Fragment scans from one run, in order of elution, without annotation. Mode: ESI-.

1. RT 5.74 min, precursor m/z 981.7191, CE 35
109.9270 46
111.9212 59
123.8654 64
134.9507 73
145.9076 67
181.8885 71
236.8316 80
249.2878 79
281.2477 94
390.7919 82
403.8819 100
545.5187 91
546.9697 92

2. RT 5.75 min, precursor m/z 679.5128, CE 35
324.1699 90
437.4344 87
480.8976 97
594.6310 100

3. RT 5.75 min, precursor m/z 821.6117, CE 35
104.9428 3
151.9148 4
253.2152 5
281.2473 7
285.1355 6
346.8935 6
463.4680 6
821.6108 100

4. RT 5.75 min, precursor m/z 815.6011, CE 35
87.8618 2
92.9394 2
161.0962 3
179.1067 18
193.9852 3
197.1171 18
253.2158 9
255.2312 9
277.0387 4
279.2316 18
281.2472 4
342.1128 5
448.6974 4
553.3732 8
556.9258 4
577.3698 7
579.3911 5
815.6010 100

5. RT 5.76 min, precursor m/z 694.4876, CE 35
129.0596 72
256.7474 88
272.0435 76
318.2710 87
458.8898 100
490.7518 100
502.3398 76
553.3176 85
571.6285 84
603.0082 85

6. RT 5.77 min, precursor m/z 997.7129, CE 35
103.0287 57
124.9849 64
125.9211 58
134.1198 56
168.0649 77
255.2317 100
830.1901 97

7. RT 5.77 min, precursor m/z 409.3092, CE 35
66.0920 4
75.9167 3
78.0875 4
84.9606 3
123.0528 3
147.0589 4
175.0085 4
217.0340 5
409.3095 100

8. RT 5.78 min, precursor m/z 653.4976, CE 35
97.0653 100
255.2315 77
307.1705 30
369.7507 33
399.4489 25
471.3308 29
653.4961 48

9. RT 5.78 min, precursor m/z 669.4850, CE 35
90.4016 11
92.5052 13
119.8073 12
131.7175 14
173.4031 100
173.4124 36
185.5690 12
226.2910 13
232.5394 15
288.2621 14

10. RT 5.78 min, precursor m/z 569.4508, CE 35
164.0612 4
211.8881 5
391.2324 100
430.0242 4
505.3203 6
523.3286 46

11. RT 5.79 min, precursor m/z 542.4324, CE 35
97.0050 94
110.0948 83
122.9137 94
138.8815 87
228.1352 100

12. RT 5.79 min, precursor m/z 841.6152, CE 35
136.8960 4
151.0615 5
179.1067 18
182.8393 5
197.1172 23
270.9797 5
279.2314 21
281.2469 23
338.4150 6
371.2690 5
387.4129 6
445.9805 6
695.6118 7
841.6158 100

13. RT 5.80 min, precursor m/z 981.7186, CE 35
118.0779 42
123.9008 37
125.8664 47
128.8736 47
138.9619 54
200.0369 59
281.2477 100
363.4028 68
400.1604 67

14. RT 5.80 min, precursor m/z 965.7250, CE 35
113.9975 50
123.9013 53
123.9081 54
141.9698 62
185.0022 65
265.0836 78
282.0648 78
289.8476 73
489.4560 82
645.4697 98
677.4441 100

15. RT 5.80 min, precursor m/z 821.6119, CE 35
96.0791 2
114.0040 3
117.8784 2
142.8374 3
142.8845 3
168.2008 3
192.8771 3
197.1566 3
229.1060 4
253.2164 4
281.2466 6
356.9552 4
389.9301 4
409.4762 4
464.2689 4
821.6113 100

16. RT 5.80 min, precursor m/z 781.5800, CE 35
107.9103 5
158.0307 8
177.0283 6
192.2162 7
206.1353 8
253.2171 14
255.2314 17
270.2766 7
412.2056 8
452.4674 8
456.7455 8
553.3748 8
618.3262 8
781.5813 100

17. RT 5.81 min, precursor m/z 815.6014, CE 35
97.0169 4
97.1263 4
119.9515 5
154.9710 6
182.1271 7
197.1174 11
253.2155 9
277.0239 7
281.2463 13
366.7671 7
537.8613 7
553.3729 7
665.6683 7
815.6002 100

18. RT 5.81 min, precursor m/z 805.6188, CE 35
104.9183 16
125.0604 20
125.0960 32
126.1491 19
165.9707 20
175.9394 24
253.2164 34
255.2317 100
264.0280 33
505.4435 27
629.5233 75
761.4192 65
761.6168 64

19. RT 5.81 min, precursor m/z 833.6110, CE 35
111.9377 11
215.1278 30
253.2152 33
281.2472 35
297.2422 12
303.1651 15
305.7173 15
355.7162 14
397.4083 15
481.9976 14
526.8884 15
707.0516 13
787.4472 21
806.1313 13
833.6132 100

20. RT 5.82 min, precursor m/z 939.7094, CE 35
134.9536 57
155.8540 63
183.9165 72
191.9590 73
217.0402 100
271.2338 80
272.8433 85
296.8468 74
400.0966 82
491.8367 80

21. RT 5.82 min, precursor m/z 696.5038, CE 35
116.1295 77
123.9008 93
125.9440 65
130.0192 71
145.0318 80
268.2136 68
270.0294 80
315.7375 90
403.4572 83
488.9872 100
579.6198 78
600.8846 87

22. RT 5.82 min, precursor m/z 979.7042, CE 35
116.9118 79
192.1381 100
203.8475 95
225.9166 95
234.9316 96
236.8251 91
242.2386 87
263.1910 91
281.2471 90
305.1701 94

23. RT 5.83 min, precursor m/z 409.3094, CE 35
64.0766 26
78.0532 21
98.9118 25
210.9206 23
290.9195 28
291.1765 22
397.8957 30
409.3093 100

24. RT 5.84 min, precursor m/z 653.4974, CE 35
97.0653 100
139.0068 51
160.8801 48
222.9071 55
259.0740 48
267.9635 53
592.8906 44
605.3120 47

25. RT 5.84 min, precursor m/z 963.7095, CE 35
102.9939 49
123.8926 62
176.7851 86
197.0835 74
210.7727 76
333.7972 84
394.3554 85
623.5094 86
834.3104 86
849.5111 100

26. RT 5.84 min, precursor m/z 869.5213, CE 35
97.9853 28
112.9850 100
115.9129 32
123.8514 41
153.8338 33
157.2047 36
188.8462 48
196.8528 49
207.0825 39
260.8517 43
460.1396 49
736.9911 56
762.1299 49
787.2324 55
806.8189 47

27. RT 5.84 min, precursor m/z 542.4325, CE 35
81.0061 88
85.0015 87
106.1435 98
144.1323 89
149.1494 84
166.9741 100
179.1439 83
193.0880 95
380.0707 93
406.2206 92

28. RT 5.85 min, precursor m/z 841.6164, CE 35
121.0755 14
187.8292 15
197.1167 24
215.9344 14
223.2331 14
242.9426 12
279.2312 25
281.2465 26
283.0562 13
296.1823 16
344.7347 13
391.1537 15
413.8791 14
509.3014 15
543.6555 16
577.3713 19
578.7995 17
624.7438 15
795.5576 29
800.3290 18
809.8191 18
841.6159 100

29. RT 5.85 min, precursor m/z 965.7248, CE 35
114.9577 64
120.1382 59
184.7986 76
210.0137 70
232.1036 100
278.7364 85
314.9924 91
838.8195 90

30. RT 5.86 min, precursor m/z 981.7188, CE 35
153.0174 73
162.1173 66
314.2477 90
344.6517 100
367.8878 88
380.2739 87

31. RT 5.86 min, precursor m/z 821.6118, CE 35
99.0305 2
104.0287 2
224.9321 3
229.1066 3
253.2166 5
281.2468 8
293.3579 3
319.0509 3
362.7122 3
431.3671 3
608.3718 3
724.9514 3
821.6107 100

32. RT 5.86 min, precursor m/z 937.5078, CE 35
112.9847 88
123.9839 73
130.1473 54
142.0077 64
144.9197 65
156.0389 68
163.9381 65
185.2252 71
222.9315 76
250.7423 100
304.0827 83
534.9583 84

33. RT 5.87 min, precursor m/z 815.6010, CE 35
151.1118 3
161.0961 4
179.1066 10
197.1170 18
203.1769 1
211.0145 1
241.1066 3
253.2158 22
263.2377 1
279.2318 1
281.2469 24
296.9778 1
297.1335 2
315.1430 2
502.8578 1
551.3566 9
579.3876 9
591.4908 1
628.3449 1
679.2639 1
777.5925 1
815.6011 100

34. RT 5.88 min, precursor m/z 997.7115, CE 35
103.9581 23
109.9987 24
136.1132 24
184.1926 40
233.1222 36
255.2314 100
277.2020 36
283.7715 38
331.0064 34
349.7688 37
361.2659 35
438.4083 42
484.9548 43
792.1462 40

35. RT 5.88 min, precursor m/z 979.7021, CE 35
109.1134 53
123.8815 69
137.0956 69
138.1831 71
142.0188 65
207.0187 82
241.9413 84
256.7126 96
257.2393 83
313.1672 85
356.0877 89
555.0903 98
974.6298 100

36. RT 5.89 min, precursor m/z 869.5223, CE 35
93.8578 16
110.0230 17
112.9849 100
124.8888 20
152.8983 22
166.1936 36
175.8081 24
228.8740 32
239.1616 28
287.0908 27
350.3383 27
374.4614 26
434.7256 29
458.2702 29
662.0125 33
670.5717 32
673.5239 53
779.5242 36

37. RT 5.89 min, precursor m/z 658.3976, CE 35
80.9146 10
106.1166 14
129.1685 9
375.2368 12
376.2419 10
429.1000 11
480.2950 32
481.2981 42
482.2966 100
579.1904 12
614.3933 89

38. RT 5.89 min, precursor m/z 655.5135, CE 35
81.5175 17
81.6129 20
111.7868 18
116.7233 17
147.2854 25
147.2925 32
147.3029 35
147.3107 93
147.3210 39
147.3305 21
147.3395 25
157.9956 18
173.4029 100
280.5499 18
404.6082 18
475.5471 20
605.9788 19

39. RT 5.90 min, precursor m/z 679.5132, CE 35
84.1136 31
97.0652 100
156.2027 31
190.8413 29
579.4858 32
679.5161 72

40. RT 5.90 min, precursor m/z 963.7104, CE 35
112.9791 59
130.8325 61
140.1402 68
151.0679 87
310.9820 100
782.7122 99

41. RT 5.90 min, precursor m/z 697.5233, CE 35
84.0085 100
127.1588 77
182.2197 88
326.1500 83

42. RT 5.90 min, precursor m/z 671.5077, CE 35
100.1374 88
100.8993 99
146.8743 85
278.0842 100
642.0554 93

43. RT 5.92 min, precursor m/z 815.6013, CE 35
151.1117 3
155.1513 1
161.0959 3
179.1064 12
189.0772 1
197.1169 21
223.0954 2
241.1066 5
253.2156 23
263.2359 1
281.0862 1
281.2467 26
297.1331 2
315.1430 3
415.3178 1
418.7728 1
443.9886 1
461.3628 1
551.3563 10
573.9759 1
579.3870 11
815.6006 100

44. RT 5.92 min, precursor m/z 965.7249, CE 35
99.9042 61
287.8220 90
479.9860 90
614.7593 100
690.8527 96

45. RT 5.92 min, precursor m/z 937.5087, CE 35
112.9850 100
138.1001 41
230.2665 44
250.0531 48
261.2282 45
298.9529 49
326.0959 40
403.2303 45

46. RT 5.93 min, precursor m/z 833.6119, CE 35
118.1097 4
125.0964 5
130.9072 5
145.0844 5
153.1189 5
200.1998 5
247.1170 6
253.2157 19
255.2314 10
279.2320 7
281.2469 38
357.0099 6
426.7862 6
446.2359 7
472.9540 7
680.5949 7
833.6135 100

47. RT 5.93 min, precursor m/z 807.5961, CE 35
122.0467 5
123.9295 4
123.9352 4
125.0963 26
126.8987 4
163.0347 5
171.1020 7
197.1175 8
253.2155 21
255.2316 26
279.2308 9
281.2473 11
283.2633 13
297.2422 18
541.3710 13
613.4698 7
629.3264 12
629.5199 19
739.5701 10
761.4214 20
761.6182 19
807.5997 100

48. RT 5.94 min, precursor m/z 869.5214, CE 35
92.9652 21
93.9002 20
104.0431 21
109.9610 29
112.9850 100
115.8764 31
122.9158 35
123.0027 27
128.1443 24
130.8364 36
146.1108 31
191.1015 38
238.1632 38
311.0065 36
447.0391 42
455.0305 43
673.5283 54

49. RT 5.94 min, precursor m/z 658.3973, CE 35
110.8480 9
123.8881 9
197.0038 8
265.2869 10
377.2343 11
400.2986 9
413.4360 10
420.1617 10
464.2852 10
480.2965 35
481.2980 29
482.2961 85
485.1370 10
547.0850 11
614.3934 100

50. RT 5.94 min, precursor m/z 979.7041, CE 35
115.9196 59
117.9404 65
120.8667 59
159.8020 61
161.0088 81
170.8819 76
225.2222 78
297.6885 80
320.6975 87
347.1252 80
360.7057 82
375.3882 81
403.4601 80
746.5278 100
747.8945 95

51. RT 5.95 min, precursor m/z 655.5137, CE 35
117.1012 76
160.1349 73
177.1502 72
180.9728 91
187.2354 77
234.7498 100
365.0420 91

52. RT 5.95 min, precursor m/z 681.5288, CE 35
94.7002 10
106.1051 10
106.2359 15
112.2541 10
129.4311 11
173.4030 100
173.4122 31
183.4448 11
215.4678 10
255.8866 12
331.4985 11
556.7927 10

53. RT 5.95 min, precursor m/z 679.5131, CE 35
82.9523 46
97.0653 98
120.9232 45
354.7423 48
435.1107 48
576.2001 55
617.7148 57
679.5135 100

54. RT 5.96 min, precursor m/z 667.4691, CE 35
106.1417 100
183.9829 84
192.0276 72
225.8950 80
259.1491 87
262.2349 81
377.1956 76
519.4692 81

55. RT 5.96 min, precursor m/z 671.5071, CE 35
120.0466 44
255.2319 100
346.8614 42
462.7967 44
508.1063 44
524.1957 51
538.3327 43
606.1358 41

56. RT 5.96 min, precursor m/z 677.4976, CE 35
86.9699 85
195.2474 75
291.1950 90
393.9791 100
431.9635 93
434.7547 83
477.8802 92

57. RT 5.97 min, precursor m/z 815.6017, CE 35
101.0561 1
103.9896 1
123.8793 1
179.1068 8
197.1169 17
241.1064 2
253.2158 18
255.2311 2
279.2312 4
281.2469 18
296.2980 2
297.1320 3
318.9412 2
376.7401 2
465.5280 2
501.7787 2
551.3555 8
579.3898 8
629.3243 3
638.9371 2
719.6457 2
815.6009 100

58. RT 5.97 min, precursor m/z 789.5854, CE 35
88.9268 6
95.0135 7
108.8586 8
115.1403 9
121.8860 10
122.9940 8
194.8333 12
207.1158 12
241.1064 19
253.2169 17
255.2317 15
261.0783 12
262.7459 13
281.2473 16
423.4629 15
609.6784 15
689.1973 16
753.5667 15
789.5838 100

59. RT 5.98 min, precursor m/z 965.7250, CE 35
98.8617 44
115.9785 51
146.0341 66
172.0738 64
235.2292 79
256.7197 100
258.7090 81
357.7652 80
458.2386 75
831.1687 88

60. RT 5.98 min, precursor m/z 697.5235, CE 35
117.9066 48
182.8355 46
261.9347 51
281.2467 97
403.7859 44
404.8135 45
426.0930 52
432.0013 51
437.8632 50
480.2950 100
508.0705 43
692.4832 52

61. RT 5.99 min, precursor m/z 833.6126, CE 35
97.9625 3
140.0345 5
163.9731 5
193.7689 5
227.1703 6
239.0561 5
253.2019 6
253.2158 24
254.8485 6
255.2317 13
261.1443 6
281.2470 34
291.0172 7
765.5887 18
833.6130 100

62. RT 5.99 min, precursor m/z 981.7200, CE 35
130.9539 25
159.9223 34
192.7765 32
198.9347 32
212.8152 35
225.2776 34
254.1812 37
255.2312 100
293.2111 67
295.2261 48
376.3867 38
415.3973 37
425.1168 41
513.7769 43
521.6254 46
678.6417 39
717.6127 39
904.9590 41

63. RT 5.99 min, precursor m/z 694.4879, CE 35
114.9624 84
189.2388 84
217.8978 91
228.0172 88
336.1122 86
353.8547 83
594.4631 100

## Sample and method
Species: Homo sapiens
MS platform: Obitrap ID-X Tribrid
Decomposition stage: Fresh
Time: 2-10 days (fresh, pre-placement)
Material: tibial bone
Method: HILIC, negative ESI, metabolomics
Clinical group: deceased body donor
Dataset: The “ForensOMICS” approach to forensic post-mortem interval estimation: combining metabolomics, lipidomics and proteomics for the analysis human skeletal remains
